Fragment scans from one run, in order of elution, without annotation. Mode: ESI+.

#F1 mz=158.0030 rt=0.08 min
- small peaks, up to 15%: 128.951; 146.961; 113.964; 131.974; 78.998; 135.945; 116.071; 153.956; 90.948; 88.969; 114.055; 125.962; 81.071; 149.987; 117.961; 97.102; 107.952; 113.109; 113.072; 83.087; 95.087; 158.005; 97.066; 83.062; 105.936; 83.050; 135.970
- mid-size peaks, 15 to 50%: 106.992; 97.008
- big peaks, over 50%: 125.003

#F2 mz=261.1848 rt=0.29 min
- small peaks, up to 15%: 205.125; 81.071; 116.054; 219.177; 109.103; 120.082; 95.086; 245.230; 107.051; 77.935
- mid-size peaks, 15 to 50%: 149.023
- big peaks, over 50%: 261.184

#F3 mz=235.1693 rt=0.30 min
- small peaks, up to 15%: 81.071; 217.197; 109.102; 135.119; 117.071; 119.087; 133.102; 121.102; 210.835; 88.023; 105.071; 217.127; 79.055
- mid-size peaks, 15 to 50%: 179.109; 95.087
- big peaks, over 50%: 235.173

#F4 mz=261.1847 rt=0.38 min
- small peaks, up to 15%: 205.125; 120.082; 116.054; 150.028; 95.087; 109.103; 140.111; 107.087; 93.071; 151.076; 131.087; 197.229
- mid-size peaks, 15 to 50%: 149.025
- big peaks, over 50%: 261.185

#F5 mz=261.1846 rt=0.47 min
- small peaks, up to 15%: 245.232; 205.124; 87.045; 95.087; 81.071; 120.082; 109.102; 187.113; 227.289; 105.071
- mid-size peaks, 15 to 50%: 149.023
- big peaks, over 50%: 261.185

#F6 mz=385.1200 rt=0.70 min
- small peaks, up to 15%: 131.129; 287.147; 86.098; 136.063; 368.122; 162.080; 234.065; 84.082; 146.119; 118.087; 252.049; 192.053; 188.058; 105.071; 239.153; 89.061; 206.070; 116.072; 254.153; 323.091; 129.103; 122.098; 254.080; 192.036; 114.067; 114.104; 368.188; 215.142; 84.045; 234.044
- mid-size peaks, 15 to 50%: 367.112; 253.075; 306.161
- big peaks, over 50%: 305.157; 385.123; 252.072

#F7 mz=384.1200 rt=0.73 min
- small peaks, up to 15%: 384.115; 253.075; 162.077; 234.062; 136.062; 131.131; 367.112; 206.067; 86.097; 252.048; 188.059; 192.054; 146.119; 89.061; 239.152; 287.150; 133.087; 254.121; 84.082; 156.079; 105.071; 118.088; 192.037; 122.097; 116.072; 100.113
- mid-size peaks, 15 to 50%: 305.157
- big peaks, over 50%: 252.072

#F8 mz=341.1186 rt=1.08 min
- small peaks, up to 15%: 88.113; 114.067; 301.125; 86.098; 239.090; 237.032; 84.082; 151.036; 116.072; 87.045; 103.040; 219.020; 324.195; 89.061; 276.186; 129.104; 163.076; 300.024; 209.078; 173.093; 110.072; 121.066; 273.131; 146.061; 156.078; 208.989; 227.879
- big peaks, over 50%: 341.118

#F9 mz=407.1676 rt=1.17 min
- small peaks, up to 15%: 213.052; 287.147; 177.112; 257.078; 98.985; 90.064; 283.113; 301.105; 87.045; 231.067; 134.091; 327.143; 107.072; 275.092; 140.070; 86.097; 341.121; 239.090; 126.004; 120.082; 187.039; 116.072; 363.147; 170.032; 288.152; 142.940; 136.077; 188.073; 118.087
- mid-size peaks, 15 to 50%: 169.026
- big peaks, over 50%: 125.000; 89.060; 133.086

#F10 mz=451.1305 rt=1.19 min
- small peaks, up to 15%: 133.086; 169.028; 140.070; 349.144; 351.190; 331.175; 213.054; 86.098; 327.143; 134.090; 370.091; 161.125; 113.839; 177.115; 151.043; 126.004; 137.837; 258.855; 81.989
- mid-size peaks, 15 to 50%: 350.187; 125.001; 89.060
- big peaks, over 50%: 451.131; 349.183

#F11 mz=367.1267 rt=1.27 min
- small peaks, up to 15%: 322.125; 207.054; 251.084; 163.028; 189.044; 278.104; 140.069; 120.082; 114.068; 234.077; 166.088; 259.089; 277.068; 84.082; 86.097; 233.048; 323.128
- mid-size peaks, 15 to 50%: 277.095; 233.069
- big peaks, over 50%: 321.122

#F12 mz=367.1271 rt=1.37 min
- small peaks, up to 15%: 251.080; 163.030; 189.043; 278.099; 234.076; 323.124; 181.041; 259.089; 86.098; 277.067; 252.088; 114.068; 120.082; 159.115; 84.082; 119.003; 140.070; 145.019; 208.061; 295.111
- mid-size peaks, 15 to 50%: 277.095; 233.069; 322.125; 207.054
- big peaks, over 50%: 321.122

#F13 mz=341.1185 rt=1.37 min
- small peaks, up to 15%: 239.086; 114.066; 301.125; 86.097; 283.166; 142.088; 229.158; 84.082; 273.135; 116.072; 151.036; 140.070; 103.040; 209.079; 237.162; 209.166
- big peaks, over 50%: 341.118

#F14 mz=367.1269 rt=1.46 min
- small peaks, up to 15%: 207.054; 251.080; 163.028; 189.043; 278.099; 323.125; 234.077; 259.089; 86.097; 84.081; 208.057; 277.068; 181.038; 295.112; 119.003
- mid-size peaks, 15 to 50%: 277.095; 233.069; 322.125
- big peaks, over 50%: 321.122

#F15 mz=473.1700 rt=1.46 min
- small peaks, up to 15%: 375.198; 140.070; 349.189; 456.177; 395.220; 84.082; 116.072; 144.082; 231.099; 376.206; 303.143; 347.170; 287.149; 259.119; 147.077; 129.103; 84.046; 323.090; 331.175; 229.120; 217.106; 328.731; 201.821; 224.025; 201.125; 273.052; 127.115
- mid-size peaks, 15 to 50%: 455.163; 394.212; 86.097
- big peaks, over 50%: 393.209

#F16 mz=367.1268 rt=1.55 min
- small peaks, up to 15%: 207.054; 251.080; 163.027; 189.043; 278.099; 323.126; 234.072; 259.085; 252.083; 86.097; 119.002
- mid-size peaks, 15 to 50%: 277.095; 233.069; 322.125
- big peaks, over 50%: 321.122

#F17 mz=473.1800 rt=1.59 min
- small peaks, up to 15%: 375.198; 456.168; 86.097; 331.171; 287.146; 367.113; 395.215; 376.203; 411.137; 131.086; 144.080; 313.161; 323.086; 243.120; 84.081
- mid-size peaks, 15 to 50%: 455.164; 394.212
- big peaks, over 50%: 393.209; 473.175

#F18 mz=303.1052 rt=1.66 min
- small peaks, up to 15%: 232.087; 86.097; 259.078; 237.010; 84.081; 245.045; 200.107; 239.026; 217.133; 218.999; 201.018; 244.154; 115.087; 286.202; 284.127; 238.013; 203.035; 287.196; 298.065; 81.070; 270.074; 285.181; 173.078; 172.075; 116.070; 217.104; 275.110; 245.099; 267.171; 233.088
- mid-size peaks, 15 to 50%: 231.084
- big peaks, over 50%: 303.105

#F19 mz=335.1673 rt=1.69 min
- small peaks, up to 15%: 86.097; 305.146; 103.039; 317.120; 120.081; 184.133
- mid-size peaks, 15 to 50%: 304.144
- big peaks, over 50%: 303.141; 335.167

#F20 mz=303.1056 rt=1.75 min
- small peaks, up to 15%: 232.087; 86.097; 245.045; 115.087; 203.035; 258.146; 84.081; 144.102; 267.169; 143.118; 158.117; 132.076; 81.070; 116.071; 157.133; 286.201; 214.106; 95.086; 244.155; 185.024; 185.129; 87.101; 285.181
- big peaks, over 50%: 231.084; 303.104

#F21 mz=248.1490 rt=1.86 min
- small peaks, up to 15%: 86.097; 124.087; 166.123; 190.125; 137.096; 109.102; 202.145; 128.034; 189.135; 171.121; 105.070; 124.112; 93.070; 84.081; 100.040; 143.126; 119.086; 231.145; 102.055; 91.055; 232.156; 107.086; 186.148; 245.023; 138.127
- mid-size peaks, 15 to 50%: 76.040; 95.086; 146.045; 230.139; 144.044; 184.133; 212.128
- big peaks, over 50%: 188.128; 142.123; 170.117; 248.152

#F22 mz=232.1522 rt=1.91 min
- small peaks, up to 15%: 147.055; 173.137; 196.133; 214.143; 87.100; 215.117; 109.101; 84.081; 133.101; 151.112; 160.076; 97.065; 187.153; 172.170; 169.142; 120.081; 155.126; 216.160; 91.054; 126.128; 105.070; 130.065; 197.137; 137.046; 81.070; 199.097; 93.070; 107.086; 95.086; 148.059
- mid-size peaks, 15 to 50%: 232.156; 154.122; 168.138; 186.149
- big peaks, over 50%: 86.097; 172.133

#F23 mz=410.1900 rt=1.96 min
- small peaks, up to 15%: 233.069; 277.095; 251.080; 207.054; 86.098; 365.156; 321.123; 351.189; 84.081; 163.028; 189.046; 116.072; 201.126
- big peaks, over 50%: 410.186

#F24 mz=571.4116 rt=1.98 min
- small peaks, up to 15%: 202.199; 184.169; 201.169; 103.123; 185.173; 128.107; 99.081
- mid-size peaks, 15 to 50%: 86.097
- big peaks, over 50%: 201.196

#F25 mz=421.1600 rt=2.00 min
- small peaks, up to 15%: 231.084; 321.121; 233.073; 377.141; 207.054; 305.157; 277.096; 251.084; 389.178; 84.082; 320.140; 261.131; 365.158; 275.109; 137.047; 120.083; 363.119; 81.071; 163.030; 291.116; 129.104; 116.072; 84.046; 87.045; 89.061; 345.157; 136.077; 114.068; 247.089; 189.045; 103.124
- mid-size peaks, 15 to 50%: 364.166; 391.194; 86.097
- big peaks, over 50%: 363.162; 319.136

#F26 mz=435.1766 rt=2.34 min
- small peaks, up to 15%: 377.177; 375.198; 389.177; 86.097; 89.060; 137.046; 365.168; 84.081; 378.183; 317.156; 120.082; 306.160; 133.086; 114.067; 376.209; 87.045; 347.173; 116.072; 390.189; 407.195; 95.087; 275.113; 391.199; 133.103; 331.178; 155.070
- mid-size peaks, 15 to 50%: 364.165; 305.156
- big peaks, over 50%: 363.162

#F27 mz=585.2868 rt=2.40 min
- small peaks, up to 15%: 526.291; 527.292; 81.034; 83.050; 86.097; 79.056
- big peaks, over 50%: 585.288

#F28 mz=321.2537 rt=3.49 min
- small peaks, up to 15%: 191.110; 91.056; 109.103; 206.121; 109.067; 79.056; 121.103; 276.170; 266.194
- mid-size peaks, 15 to 50%: 275.169; 95.087; 305.224; 257.158; 304.196; 132.104; 105.072; 288.201; 123.082; 121.067; 81.071; 84.082; 133.067; 93.071; 137.048; 120.083; 114.068; 286.222; 247.179; 303.165; 107.087; 276.202
- big peaks, over 50%: 306.212; 304.233; 86.098; 265.196; 251.180

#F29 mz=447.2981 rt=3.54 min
- small peaks, up to 15%: 429.249; 430.253; 136.062; 160.097; 89.060; 114.091; 293.210; 109.101; 138.050; 93.070; 81.070; 95.086; 105.070; 107.086; 86.097; 139.112; 119.086; 133.086; 97.102; 125.096; 91.055; 79.055; 151.112; 431.257; 145.101; 374.195; 121.101
- big peaks, over 50%: 447.294; 137.046

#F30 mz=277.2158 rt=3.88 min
- small peaks, up to 15%: 175.150; 159.117; 163.112; 95.050; 149.023; 137.132; 149.096; 241.195; 151.112; 173.135; 84.081; 137.096; 171.117
- mid-size peaks, 15 to 50%: 79.055; 109.101; 149.132; 105.070; 133.101; 147.117; 119.086; 91.055; 161.132; 83.086; 123.118; 259.206; 163.148; 86.097; 131.085; 97.102; 145.101
- big peaks, over 50%: 93.070; 81.070; 95.086; 107.086; 135.117; 121.101

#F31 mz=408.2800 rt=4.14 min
- small peaks, up to 15%: 295.226; 390.274; 115.070; 277.216; 99.092; 362.280; 296.229; 391.277; 113.071; 95.086; 81.070; 339.263; 151.112; 109.101; 93.070; 392.285; 165.127; 278.219
- mid-size peaks, 15 to 50%: 408.285
- big peaks, over 50%: 114.066

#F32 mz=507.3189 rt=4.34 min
- small peaks, up to 15%: 416.273; 490.309; 138.050; 433.280; 211.082; 507.313; 81.070; 109.101; 125.096; 95.086; 97.102; 107.086; 135.117; 227.127; 93.070; 79.055; 279.231; 462.295; 89.060; 83.086; 434.283
- mid-size peaks, 15 to 50%: 415.270; 489.306
- big peaks, over 50%: 137.046

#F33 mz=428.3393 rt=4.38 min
- small peaks, up to 15%: 86.097; 197.209; 137.046; 428.342; 128.143; 137.096; 186.149; 133.065; 214.180; 88.040; 300.216; 314.232; 109.101; 228.195; 244.217; 95.086
- mid-size peaks, 15 to 50%: 196.206; 243.214
- big peaks, over 50%: 242.211

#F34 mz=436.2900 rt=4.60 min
- small peaks, up to 15%: 436.286; 418.278; 98.984; 81.070; 140.054; 121.040; 141.127; 97.101; 121.101; 95.086; 125.096; 109.101; 282.181; 93.070; 415.270; 142.131; 83.086; 107.086; 123.117; 281.238; 135.117; 98.105; 420.247; 114.066; 79.055; 82.074; 419.280; 126.099; 416.273
- mid-size peaks, 15 to 50%: 138.050; 139.050; 417.275
- big peaks, over 50%: 137.046

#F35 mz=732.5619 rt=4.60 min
- small peaks, up to 15%: 301.292; 138.050; 125.096; 81.070; 97.102; 107.086; 79.055; 135.117; 95.086; 109.101; 81.034; 93.070; 279.231; 435.286; 417.276; 121.101; 83.086; 83.050; 91.055
- mid-size peaks, 15 to 50%: 300.289; 416.273; 434.283
- big peaks, over 50%: 137.046; 415.270; 433.280

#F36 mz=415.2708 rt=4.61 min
- small peaks, up to 15%: 284.222; 114.128; 266.211; 138.050; 116.071; 97.102; 81.070; 118.086; 156.138; 85.029; 125.096; 107.086; 109.101; 228.195; 79.055; 95.086; 93.070; 135.117; 83.086; 337.204; 212.200; 119.085; 140.143; 121.101; 198.221; 319.194; 86.097; 189.112; 121.051; 279.231; 135.081; 133.101; 105.070; 84.081
- mid-size peaks, 15 to 50%: 415.269
- big peaks, over 50%: 137.046

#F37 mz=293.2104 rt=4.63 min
- mid-size peaks, 15 to 50%: 109.101; 79.055; 107.049; 83.086; 95.050; 135.117; 119.086; 161.096; 91.055; 105.070; 137.096; 147.117; 159.117; 111.081; 145.101; 131.085; 149.132; 149.096; 97.102; 229.195; 161.132; 259.205; 173.132
- big peaks, over 50%: 151.112; 277.216; 163.112; 275.200; 95.086; 93.070; 81.070; 293.209; 177.127; 99.081; 107.086; 133.101; 121.101

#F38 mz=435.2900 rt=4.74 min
- small peaks, up to 15%: 98.985; 121.040; 417.274; 139.051; 416.272; 141.127; 81.070; 114.066; 142.131; 121.101; 140.082; 418.277; 95.086; 123.117; 93.070; 135.117; 122.105; 280.235; 123.080
- mid-size peaks, 15 to 50%: 138.050; 435.284
- big peaks, over 50%: 137.046

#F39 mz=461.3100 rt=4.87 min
- small peaks, up to 15%: 205.158; 167.056; 461.305; 107.086; 187.148; 138.050; 325.200; 95.086; 443.299; 81.070; 135.117; 121.101; 163.148; 93.070; 83.050; 119.086; 145.101; 109.101; 266.183; 444.305; 147.117; 307.263; 149.096; 105.070; 131.085; 133.101; 161.132; 79.055; 97.102; 206.162; 120.081; 159.117; 149.132; 392.149
- mid-size peaks, 15 to 50%: 265.179
- big peaks, over 50%: 137.046

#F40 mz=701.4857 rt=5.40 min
- small peaks, up to 15%: 405.249; 387.239; 415.270; 433.280; 138.050; 89.060; 683.474; 133.086; 81.070; 121.101; 95.086; 684.477; 251.200; 93.070; 87.045; 103.039; 388.241; 109.101; 141.127; 406.252; 279.231; 283.242; 434.283; 85.102; 183.138; 135.117; 107.086; 416.273; 155.106; 125.096; 97.101; 113.096; 119.086; 123.117
- mid-size peaks, 15 to 50%: 701.484
- big peaks, over 50%: 137.046

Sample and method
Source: Homo sapiens
Instrument: Q Exactive
Study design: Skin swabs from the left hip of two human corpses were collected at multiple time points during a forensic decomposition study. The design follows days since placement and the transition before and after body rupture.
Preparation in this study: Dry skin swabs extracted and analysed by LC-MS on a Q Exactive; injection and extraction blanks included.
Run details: material: skin swab, left hip (dry swab); time: 18 days since placement; clinical group: post rupture
Data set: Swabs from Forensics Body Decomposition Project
